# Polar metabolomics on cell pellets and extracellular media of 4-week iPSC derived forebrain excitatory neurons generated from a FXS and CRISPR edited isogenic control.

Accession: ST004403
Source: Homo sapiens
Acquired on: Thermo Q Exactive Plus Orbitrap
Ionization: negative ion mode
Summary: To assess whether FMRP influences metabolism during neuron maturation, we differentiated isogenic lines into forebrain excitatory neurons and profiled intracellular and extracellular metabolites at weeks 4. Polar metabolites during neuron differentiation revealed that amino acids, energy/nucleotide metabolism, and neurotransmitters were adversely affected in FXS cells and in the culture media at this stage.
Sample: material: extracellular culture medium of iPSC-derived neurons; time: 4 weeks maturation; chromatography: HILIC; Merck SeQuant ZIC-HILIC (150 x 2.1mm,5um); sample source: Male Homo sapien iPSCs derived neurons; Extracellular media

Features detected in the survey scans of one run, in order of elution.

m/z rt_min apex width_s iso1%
150.055 6.73 1.8e5 16 -
139.006 6.73 1.7e5 27 -
361.141 6.73 1.4e5 9 -
127.075 6.73 1.2e5 16 -
117.054 6.73 1.1e5 8 -
421.079 6.73 1.1e5 14 -
427.087 6.73 1.1e5 15 -
608.162 6.73 8.8e4 11 23
186.086 6.75 7.6e5 13 -
391.155 6.75 4.7e5 11 22
163.039 6.75 3.5e5 14 -
119.049 6.75 3.0e5 10 -
454.080 6.75 2.5e5 11 -
297.153 6.75 2.0e5 66 20
389.143 6.75 1.9e5 8 22
339.200 6.75 1.8e5 73 -
181.063 6.75 1.4e5 10 -
336.899 6.75 1.3e5 20 -
432.010 6.75 1.3e5 10 -
388.069 6.75 1.1e5 14 -
158.060 6.75 9.6e4 36 -
594.211 6.75 9.1e4 10 23
362.018 6.75 8.7e4 10 -
399.097 6.76 4.3e5 11 26
265.045 6.76 2.3e5 11 22
522.184 6.78 1.3e5 10 22
406.903 6.78 1.0e5 22 -
213.186 6.78 9.6e4 37 -
283.069 6.80 3.7e5 13 -
170.082 6.80 1.4e5 41 -
203.051 6.80 1.0e5 16 -
441.126 6.80 9.9e4 14 -
170.996 6.82 4.8e5 38 -
253.086 6.82 2.0e5 14 6
134.060 6.82 1.3e5 21 -
419.144 6.82 1.1e5 11 -
305.136 6.82 1.0e5 9 -
114.019 6.85 3.9e5 11 -
117.019 6.85 3.1e5 6 -
107.037 6.85 1.7e5 17 -
216.098 6.85 1.5e5 16 -
135.038 6.85 1.1e5 6 -
116.066 6.85 1.0e5 10 -
217.084 6.85 1.0e5 6 -
146.046 6.85 9.9e4 11 -
127.014 6.85 8.8e4 7 -
178.073 6.85 8.7e4 7 -
135.044 6.87 5.3e5 33 -
218.022 6.87 1.0e5 17 -
242.041 6.88 2.1e5 13 -
291.016 6.90 2.0e5 27 4
308.013 6.90 1.1e5 9 -
84.008 6.92 3.8e5 293 -
117.019 6.92 3.5e5 6 -
172.070 6.92 1.6e5 17 -
189.041 6.92 1.4e5 10 -
215.068 6.92 9.3e4 13 -
411.057 6.92 2.2e5 3 -
259.074 6.92 1.2e5 3 -
203.082 6.94 3.5e5 14 -
490.101 6.94 1.0e5 17 -
158.126 6.97 9.0e4 22 -
238.069 6.97 1.2e5 19 -
117.019 6.99 3.0e5 6 -
106.043 6.99 8.9e4 6 -
194.939 7.01 1.1e5 17 -
84.044 7.01 9.7e4 19 -
163.051 7.01 8.5e4 13 -
222.098 7.04 1.1e5 11 -
239.004 7.06 8.7e4 9 -
115.050 7.09 1.8e5 33 -
141.066 7.09 1.6e5 37 -
228.932 7.09 1.1e5 14 -
94.003 7.11 4.4e5 11 -
117.020 7.11 3.2e5 9 -
162.959 7.11 2.0e5 17 -
84.019 7.11 1.5e5 11 -
168.041 7.11 1.4e5 16 -
125.071 7.11 1.4e5 30 -
136.014 7.11 1.3e5 11 -
137.071 7.11 1.3e5 29 -
164.057 7.11 1.3e5 14 -
73.016 7.11 1.2e5 20 -
109.003 7.11 1.1e5 10 -
99.055 7.11 9.7e4 22 -
100.998 7.11 9.7e4 6 -
72.992 7.11 9.2e4 10 -
121.059 7.13 1.3e5 32 -
174.041 7.13 1.1e5 10 -
74.992 7.13 1.1e5 20 -
80.010 7.13 1.0e5 27 -
152.082 7.13 9.3e4 22 -
167.020 7.16 2.7e5 14 -
122.966 7.16 9.2e4 17 -
258.983 7.16 8.6e4 7 -
164.038 7.18 2.1e5 16 -
90.970 7.18 1.4e5 34 -
215.010 7.18 9.4e4 37 -
332.860 7.18 9.1e4 7 -
151.039 7.18 8.5e4 19 -
